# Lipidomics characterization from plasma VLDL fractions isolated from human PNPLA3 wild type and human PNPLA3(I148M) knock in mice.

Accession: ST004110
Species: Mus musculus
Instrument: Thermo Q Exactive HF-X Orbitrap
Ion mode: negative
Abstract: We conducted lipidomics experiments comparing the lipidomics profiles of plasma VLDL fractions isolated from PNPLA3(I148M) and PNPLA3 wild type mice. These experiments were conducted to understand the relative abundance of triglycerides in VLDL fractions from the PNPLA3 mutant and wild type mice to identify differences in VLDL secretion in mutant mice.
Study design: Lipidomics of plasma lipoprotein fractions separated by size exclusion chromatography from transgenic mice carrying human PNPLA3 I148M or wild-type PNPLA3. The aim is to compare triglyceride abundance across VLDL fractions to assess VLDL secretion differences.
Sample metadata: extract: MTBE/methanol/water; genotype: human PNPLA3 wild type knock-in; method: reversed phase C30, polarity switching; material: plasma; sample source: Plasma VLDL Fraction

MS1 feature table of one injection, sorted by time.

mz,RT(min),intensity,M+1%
384.936,0.10,4.3e4,-
258.917,0.15,4.8e4,-
249.116,0.16,4.9e4,-
281.084,0.18,5.4e4,-
456.898,0.21,4.6e4,-
235.933,0.22,5.3e4,-
217.865,0.27,1.7e5,-
209.926,0.27,1.7e5,-
250.981,0.27,1.7e5,-
246.853,0.27,5.3e4,-
249.215,0.30,4.8e4,-
458.895,0.30,4.5e4,-
312.043,0.33,5.3e4,-
424.889,0.33,5.2e4,-
384.936,0.38,5.1e4,-
229.998,0.38,5.0e4,-
242.176,0.38,4.3e4,-
248.932,0.39,6.3e4,-
508.893,0.44,4.6e4,-
239.067,0.45,4.5e4,-
281.084,0.47,6.0e4,-
265.071,0.48,5.8e4,-
249.116,0.48,4.9e4,-
446.906,0.50,4.9e4,-
456.898,0.50,4.6e4,-
248.828,0.51,6.6e4,-
224.803,0.51,5.1e4,-
534.931,0.51,4.6e4,-
482.958,0.53,7.2e4,-
554.874,0.53,5.4e4,-
248.730,0.54,4.3e4,-
225.897,0.56,5.3e4,-
331.973,0.59,4.6e4,-
378.933,0.60,8.3e4,-
248.829,0.60,5.9e4,-
235.919,0.63,5.6e4,-
226.966,0.65,5.7e4,-
538.927,0.72,6.2e4,-
348.857,0.72,4.7e4,-
236.930,0.77,1.1e5,-
249.214,0.77,4.8e4,-
304.914,0.78,5.3e4,-
281.084,0.78,5.0e4,-
250.981,0.80,6.4e4,-
229.051,0.80,5.8e4,-
248.941,0.81,1.9e5,-
570.890,0.81,1.0e5,-
339.904,0.83,7.9e4,-
346.997,0.83,5.2e4,-
424.889,0.84,7.8e4,-
604.852,0.84,6.6e4,-
568.893,0.84,5.6e4,-
202.918,0.84,4.8e4,-
552.943,0.84,4.4e4,-
588.900,0.86,9.3e4,-
225.908,0.86,9.1e4,-
239.903,0.87,5.1e4,-
210.884,0.89,1.9e5,-
215.868,0.89,1.8e5,-
248.949,0.89,1.6e5,-
212.882,0.89,1.5e5,-
369.879,0.89,8.8e4,-
222.898,0.89,6.4e4,-
205.839,0.89,5.0e4,-
262.990,0.89,4.7e4,-
390.872,0.89,4.4e4,-
584.906,0.90,9.0e4,-
343.995,0.90,5.7e4,-
312.043,0.92,5.6e4,-
337.906,0.93,1.7e5,-
562.874,0.93,1.6e5,-
236.929,0.93,8.0e4,-
371.876,0.93,5.0e4,-
380.931,0.93,4.9e4,-
224.959,0.98,1.6e5,-
248.828,0.99,6.1e4,-
231.917,1.01,1.8e5,-
269.844,1.01,1.6e5,-
225.897,1.01,1.5e5,-
316.948,1.01,1.4e5,-
213.873,1.01,1.1e5,-
241.994,1.01,1.1e5,-
296.890,1.01,9.5e4,-
218.965,1.01,9.3e4,-
298.943,1.01,8.6e4,-
316.961,1.02,1.6e5,-
349.945,1.02,1.4e5,-
306.919,1.02,1.2e5,-
309.895,1.02,1.2e5,-
320.903,1.02,9.9e4,-
303.914,1.02,8.5e4,-
351.942,1.02,7.9e4,-
462.907,1.02,7.6e4,-
227.894,1.02,7.2e4,-
249.119,1.02,5.2e4,-
458.895,1.04,6.1e4,-
460.910,1.05,1.3e5,-
508.889,1.05,1.1e5,-
498.866,1.05,6.6e4,-
474.927,1.05,6.5e4,-
492.874,1.07,1.6e5,-
510.884,1.07,1.4e5,-
262.990,1.07,5.7e4,-
458.913,1.08,9.6e4,-
546.843,1.08,6.1e4,-
247.105,1.08,5.5e4,-
229.050,1.08,4.8e4,-
239.067,1.08,4.6e4,-
241.145,1.10,1.0e5,-
496.869,1.10,9.7e4,-
526.835,1.10,7.0e4,-
284.114,1.10,6.3e4,-
844.947,1.10,5.1e4,-
261.120,1.11,5.7e4,-
250.981,1.11,5.0e4,-
285.853,1.11,5.0e4,-
249.014,1.11,5.0e4,-
494.872,1.13,1.4e5,-
544.846,1.13,8.7e4,-
530.829,1.13,8.3e4,-
456.898,1.13,6.5e4,-
512.881,1.13,6.1e4,-
452.923,1.13,5.7e4,-
472.911,1.13,4.7e4,-
432.865,1.13,4.6e4,-
359.919,1.13,4.5e4,-
542.850,1.14,9.5e4,-
528.832,1.14,9.3e4,-
246.906,1.16,1.8e5,-
305.119,1.16,1.0e5,-
227.093,1.16,5.7e4,-
249.116,1.16,5.4e4,-
610.843,1.16,4.4e4,-
227.071,1.17,1.0e5,-
238.072,1.17,9.9e4,-
500.907,1.17,7.6e4,-
374.907,1.17,7.3e4,-
536.929,1.17,6.8e4,-
492.856,1.17,4.7e4,-
239.093,1.19,1.9e5,-
568.893,1.19,9.0e4,-
226.801,1.19,6.6e4,-
411.161,1.20,6.5e4,-
237.076,1.20,5.3e4,-
249.008,1.22,1.7e5,-
261.135,1.22,7.9e4,-
343.995,1.22,5.7e4,-
258.135,1.22,5.5e4,-
250.160,1.22,5.0e4,-
265.072,1.23,1.0e5,-
409.109,1.23,6.5e4,-
227.028,1.23,5.9e4,-
523.102,1.24,5.7e4,-
534.931,1.24,4.7e4,-
213.056,1.26,1.3e5,-
210.098,1.26,6.8e4,-
221.082,1.26,5.5e4,-
248.933,1.26,4.7e4,-
281.084,1.29,1.0e5,-
201.113,1.31,1.5e5,-
295.155,1.31,1.0e5,-
322.971,1.31,9.9e4,-
324.968,1.31,9.8e4,-
236.929,1.31,8.5e4,-
514.922,1.31,5.0e4,-
249.006,1.32,1.8e5,-
253.145,1.32,1.0e5,-
348.857,1.32,5.8e4,-
246.853,1.35,5.5e4,-
215.128,1.35,5.5e4,-
249.964,1.37,5.8e4,-
248.730,1.37,5.5e4,-
236.106,1.40,1.0e5,-
333.077,1.40,1.0e5,-
215.051,1.41,1.1e5,-
221.154,1.41,7.4e4,-
235.170,1.43,7.8e4,-
248.850,1.43,4.7e4,-
242.083,1.44,1.9e5,-
455.114,1.46,6.3e4,-
317.082,1.47,1.1e5,-
224.954,1.47,9.3e4,-
325.054,1.47,5.8e4,-
304.914,1.47,5.8e4,-
204.957,1.47,5.0e4,-
431.185,1.47,4.7e4,-
250.160,1.48,4.7e4,-
245.989,1.48,4.4e4,-
225.796,1.50,1.1e5,-
229.050,1.50,5.7e4,-
514.894,1.50,4.6e4,-
494.872,1.50,4.3e4,-
282.098,1.51,9.6e4,-
249.120,1.51,5.0e4,-
237.931,1.51,4.9e4,-
224.895,1.51,4.8e4,-
656.822,1.51,4.3e4,-
221.800,1.53,1.4e5,-
312.920,1.53,4.9e4,-
224.803,1.56,7.7e4,-
